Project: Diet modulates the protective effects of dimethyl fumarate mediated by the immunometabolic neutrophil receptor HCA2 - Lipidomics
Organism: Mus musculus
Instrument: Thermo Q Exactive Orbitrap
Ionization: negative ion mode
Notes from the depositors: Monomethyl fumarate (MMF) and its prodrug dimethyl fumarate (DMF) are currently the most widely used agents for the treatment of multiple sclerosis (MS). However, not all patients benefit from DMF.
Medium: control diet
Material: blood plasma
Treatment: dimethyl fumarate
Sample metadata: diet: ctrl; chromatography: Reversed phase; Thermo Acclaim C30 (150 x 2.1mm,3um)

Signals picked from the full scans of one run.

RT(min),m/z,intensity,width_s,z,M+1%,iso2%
12.47,978.599,4.9e4,18,-,-,-
12.47,896.641,4.8e4,13,-,-,-
12.53,780.557,4.7e5,9,1,49,-
12.53,950.614,4.6e5,18,1,65,19
12.53,1048.573,3.2e5,24,1,59,-
12.53,1684.856,2.7e5,18,1,111,56
12.53,1090.484,2.0e5,18,1,54,-
12.53,1044.577,1.6e5,24,-,-,-
12.53,2416.459,7.0e4,13,1,128,109
12.53,311.202,6.9e4,30,-,-,-
12.53,1180.551,5.6e4,20,-,-,-
12.53,1222.565,5.2e4,35,-,-,-
12.53,1656.152,4.3e4,21,-,-,-
12.58,1464.899,4.5e5,12,1,82,-
12.58,702.547,3.0e5,24,1,41,-
12.58,1018.603,2.2e5,20,1,65,24
12.58,1116.561,1.8e5,24,1,56,-
12.58,1086.590,1.4e5,20,1,54,-
12.58,1184.548,1.3e5,24,-,-,-
12.58,1154.578,9.1e4,18,1,52,-
12.58,1752.847,8.9e4,18,1,91,-
12.58,1112.564,8.7e4,21,1,62,-
12.58,898.922,8.4e4,15,2,77,-
12.58,932.917,5.8e4,18,2,125,-
12.58,1320.525,4.2e4,18,-,-,-
12.63,725.561,1.7e5,11,-,-,-
12.67,897.635,6.9e5,17,1,53,13
12.67,965.623,3.6e5,14,1,52,-
12.67,810.605,2.5e5,33,1,49,-
12.67,1033.611,2.4e5,14,1,54,-
12.67,1101.597,1.7e5,14,1,48,-
12.67,822.569,7.4e4,24,-,-,-
12.71,769.625,6.0e5,17,1,68,26
12.71,892.647,3.8e5,20,1,56,-
12.71,1277.812,3.3e5,15,1,85,38
12.71,501.433,2.3e5,11,-,-,-
12.71,714.511,2.0e5,11,-,-,-
12.71,1633.964,8.7e4,11,-,-,-
12.71,1565.863,7.4e4,21,-,-,-
12.76,1010.556,6.8e5,16,1,47,15
